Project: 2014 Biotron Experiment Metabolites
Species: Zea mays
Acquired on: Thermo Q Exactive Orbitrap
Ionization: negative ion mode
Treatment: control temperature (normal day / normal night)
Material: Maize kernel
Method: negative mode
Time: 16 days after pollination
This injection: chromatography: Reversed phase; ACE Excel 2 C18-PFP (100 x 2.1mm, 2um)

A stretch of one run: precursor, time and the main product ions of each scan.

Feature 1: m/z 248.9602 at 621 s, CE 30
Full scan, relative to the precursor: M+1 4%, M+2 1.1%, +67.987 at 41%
short, 0-5%: 180.924
medium, 5-20%: 154.973
tall, 20-100%: 112.986

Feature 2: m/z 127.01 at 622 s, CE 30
short, 0-5%: 82.924,98.984
tall, 20-100%: 82.989

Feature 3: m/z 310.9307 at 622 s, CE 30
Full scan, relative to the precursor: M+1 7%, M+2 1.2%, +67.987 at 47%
tall, 20-100%: 146.961,174.956

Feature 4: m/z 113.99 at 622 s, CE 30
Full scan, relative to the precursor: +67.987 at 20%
short, 0-5%: 69.999
medium, 5-20%: 84.990
tall, 20-100%: 68.995

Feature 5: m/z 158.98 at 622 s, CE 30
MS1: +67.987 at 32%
short, 0-5%: 158.978
medium, 5-20%: 78.958,131.985
tall, 20-100%: 102.988,113.097,130.983

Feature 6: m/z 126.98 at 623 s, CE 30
short, 0-5%: 62.954,98.984
medium, 5-20%: 126.979
tall, 20-100%: 82.989

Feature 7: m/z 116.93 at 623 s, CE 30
short, 0-5%: 59.013,99.008
medium, 5-20%: 73.029,99.926
tall, 20-100%: 116.928

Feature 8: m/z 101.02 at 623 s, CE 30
tall, 20-100%: 57.034,59.013,61.988,73.029

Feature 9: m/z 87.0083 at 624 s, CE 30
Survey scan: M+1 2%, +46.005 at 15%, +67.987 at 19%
short, 0-5%: 51.449
tall, 20-100%: 87.008

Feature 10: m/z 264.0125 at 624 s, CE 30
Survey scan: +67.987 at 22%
medium, 5-20%: 112.985,152.905,173.062,230.177
tall, 20-100%: 181.002,196.025

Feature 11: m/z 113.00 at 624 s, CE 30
medium, 5-20%: 84.990
tall, 20-100%: 68.995

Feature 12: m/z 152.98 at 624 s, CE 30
short, 0-5%: 68.995
medium, 5-20%: 64.998,109.030,112.986,152.978
tall, 20-100%: 108.989

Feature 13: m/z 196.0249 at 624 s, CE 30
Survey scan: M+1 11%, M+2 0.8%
short, 0-5%: 112.985,130.992,135.009,153.019,182.005
tall, 20-100%: 181.002,196.025

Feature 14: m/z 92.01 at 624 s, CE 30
medium, 5-20%: 55.936,66.987
tall, 20-100%: 65.014

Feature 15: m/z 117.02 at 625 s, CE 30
medium, 5-20%: 59.013,117.020
tall, 20-100%: 73.029,99.925

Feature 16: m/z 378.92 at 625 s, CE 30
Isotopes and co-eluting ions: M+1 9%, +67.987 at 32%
medium, 5-20%: 146.961
tall, 20-100%: 174.956

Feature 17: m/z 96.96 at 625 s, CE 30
tall, 20-100%: 78.958,96.960

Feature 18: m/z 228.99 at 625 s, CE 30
short, 0-5%: 68.049,82.069,92.110,129.956,132.981,132.991,161.082,211.135
medium, 5-20%: 68.995
tall, 20-100%: 112.985,182.989

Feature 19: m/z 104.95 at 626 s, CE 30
tall, 20-100%: 61.289,61.657,76.958,85.118,85.520,87.005

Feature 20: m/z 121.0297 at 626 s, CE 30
medium, 5-20%: 53.149,54.073,69.775,78.239,113.158
tall, 20-100%: 94.029,121.029

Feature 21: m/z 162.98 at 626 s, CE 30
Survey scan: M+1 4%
short, 0-5%: 59.013,60.078,84.999,94.995,118.943,162.984
tall, 20-100%: 118.993

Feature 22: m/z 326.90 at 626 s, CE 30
short, 0-5%: 71.049,73.067,77.014,174.957,191.946,276.865
medium, 5-20%: 190.929
tall, 20-100%: 102.949,146.939

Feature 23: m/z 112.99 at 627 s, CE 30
short, 0-5%: 84.990
tall, 20-100%: 68.995

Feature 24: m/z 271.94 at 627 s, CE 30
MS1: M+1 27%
tall, 20-100%: 78.958,111.020,122.128

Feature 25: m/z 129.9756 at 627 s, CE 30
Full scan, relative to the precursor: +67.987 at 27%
short, 0-5%: 85.029,99.926,102.988
medium, 5-20%: 84.985
tall, 20-100%: 61.988

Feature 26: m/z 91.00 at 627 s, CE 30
tall, 20-100%: 71.188,80.661,83.029

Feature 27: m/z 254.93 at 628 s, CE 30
short, 0-5%: 74.987,78.058,108.053,211.136
medium, 5-20%: 112.986
tall, 20-100%: 78.959,186.941

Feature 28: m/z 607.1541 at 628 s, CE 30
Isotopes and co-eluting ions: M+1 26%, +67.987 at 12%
short, 0-5%: 174.057
tall, 20-100%: 68.995,112.986

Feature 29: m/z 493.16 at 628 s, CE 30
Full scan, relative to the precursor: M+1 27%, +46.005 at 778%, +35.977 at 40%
short, 0-5%: 77.014
tall, 20-100%: 130.067,156.046,161.046,174.056

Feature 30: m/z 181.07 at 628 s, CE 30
short, 0-5%: 59.013,71.013,92.919,92.993,101.024
medium, 5-20%: 68.995,86.986,136.983,181.072
tall, 20-100%: 112.985

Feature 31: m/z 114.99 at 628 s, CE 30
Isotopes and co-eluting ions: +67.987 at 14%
medium, 5-20%: 71.050,72.045,75.975,97.021,102.988
tall, 20-100%: 68.995,69.999

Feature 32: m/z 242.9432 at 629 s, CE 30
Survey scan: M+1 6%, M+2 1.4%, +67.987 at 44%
tall, 20-100%: 146.961,174.956

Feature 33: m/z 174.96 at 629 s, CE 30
medium, 5-20%: 118.966,174.956
tall, 20-100%: 146.961

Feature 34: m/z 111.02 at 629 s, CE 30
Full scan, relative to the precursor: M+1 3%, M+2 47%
short, 0-5%: 96.079
medium, 5-20%: 65.001,66.993,83.013
tall, 20-100%: 59.013,111.020

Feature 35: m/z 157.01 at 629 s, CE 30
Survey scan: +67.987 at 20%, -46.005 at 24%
short, 0-5%: 96.969
tall, 20-100%: 89.024

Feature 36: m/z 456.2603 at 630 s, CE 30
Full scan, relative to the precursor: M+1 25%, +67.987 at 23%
short, 0-5%: 59.013,89.024,112.985
medium, 5-20%: 174.956
tall, 20-100%: 130.087,456.260

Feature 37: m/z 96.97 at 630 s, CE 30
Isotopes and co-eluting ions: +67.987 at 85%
tall, 20-100%: 78.958,96.969

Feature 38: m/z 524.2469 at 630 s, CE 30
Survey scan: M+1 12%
medium, 5-20%: 64.034,67.934,112.985,118.977,174.956,344.360,346.201,457.265
tall, 20-100%: 130.087,456.261,478.243

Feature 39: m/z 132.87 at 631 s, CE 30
short, 0-5%: 68.995
medium, 5-20%: 71.013,96.969
tall, 20-100%: 115.004,132.868

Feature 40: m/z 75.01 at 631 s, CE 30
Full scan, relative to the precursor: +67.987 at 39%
short, 0-5%: 51.443,61.593,72.992
tall, 20-100%: 75.008

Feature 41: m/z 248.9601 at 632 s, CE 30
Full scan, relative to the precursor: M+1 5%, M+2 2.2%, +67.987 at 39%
short, 0-5%: 154.973,180.924
tall, 20-100%: 112.985

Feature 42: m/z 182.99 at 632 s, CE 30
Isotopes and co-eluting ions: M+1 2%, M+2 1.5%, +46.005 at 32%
short, 0-5%: 94.917
medium, 5-20%: 113.989
tall, 20-100%: 68.995,112.985

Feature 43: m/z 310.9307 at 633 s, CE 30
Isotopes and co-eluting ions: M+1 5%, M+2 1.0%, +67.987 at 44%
tall, 20-100%: 146.961,174.956

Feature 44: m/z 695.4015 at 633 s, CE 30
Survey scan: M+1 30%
tall, 20-100%: 54.671,54.826,98.734,101.024,102.647,158.124,192.285,244.274

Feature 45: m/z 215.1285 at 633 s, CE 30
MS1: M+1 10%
short, 0-5%: 78.958,154.132,171.139,198.121
tall, 20-100%: 153.128,197.118,215.129

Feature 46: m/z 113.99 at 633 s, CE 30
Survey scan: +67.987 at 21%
short, 0-5%: 69.998
medium, 5-20%: 84.990
tall, 20-100%: 68.995

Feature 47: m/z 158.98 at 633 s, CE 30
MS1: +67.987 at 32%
short, 0-5%: 158.978
medium, 5-20%: 113.097,131.985
tall, 20-100%: 102.989,130.983

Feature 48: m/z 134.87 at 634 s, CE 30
tall, 20-100%: 69.963,115.021

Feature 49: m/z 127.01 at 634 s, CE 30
short, 0-5%: 76.098,98.984
tall, 20-100%: 82.989

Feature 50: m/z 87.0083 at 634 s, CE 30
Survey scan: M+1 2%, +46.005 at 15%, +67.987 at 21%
short, 0-5%: 53.451,66.413,66.698,66.938,72.937
tall, 20-100%: 87.008

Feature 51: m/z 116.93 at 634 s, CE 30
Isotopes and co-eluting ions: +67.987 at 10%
short, 0-5%: 71.014,75.959,94.908,99.009
medium, 5-20%: 73.029,99.925
tall, 20-100%: 116.928

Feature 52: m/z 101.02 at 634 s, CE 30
tall, 20-100%: 59.013,73.029,101.024

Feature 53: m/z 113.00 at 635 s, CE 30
short, 0-5%: 84.990
tall, 20-100%: 68.995

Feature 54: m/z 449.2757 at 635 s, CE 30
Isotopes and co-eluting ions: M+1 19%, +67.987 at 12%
medium, 5-20%: 74.995,92.104,124.885,186.060,281.056,303.970,314.072,378.759
tall, 20-100%: 329.235

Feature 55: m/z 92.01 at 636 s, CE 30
medium, 5-20%: 62.981,83.979
tall, 20-100%: 63.005,65.014

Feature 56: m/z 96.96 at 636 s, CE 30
tall, 20-100%: 78.958,96.960

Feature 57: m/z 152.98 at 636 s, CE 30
short, 0-5%: 74.016,112.985,127.039
medium, 5-20%: 64.998,109.029,152.978
tall, 20-100%: 108.989

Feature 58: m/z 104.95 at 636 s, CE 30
tall, 20-100%: 53.027,76.958,89.926,92.044

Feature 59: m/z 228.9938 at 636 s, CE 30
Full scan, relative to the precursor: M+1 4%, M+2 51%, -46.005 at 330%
short, 0-5%: 78.958,92.927,132.991,160.989,161.081
medium, 5-20%: 68.995,132.981
tall, 20-100%: 112.985,182.989

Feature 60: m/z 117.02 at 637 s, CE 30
medium, 5-20%: 59.013,71.013,117.020
tall, 20-100%: 73.029,99.925
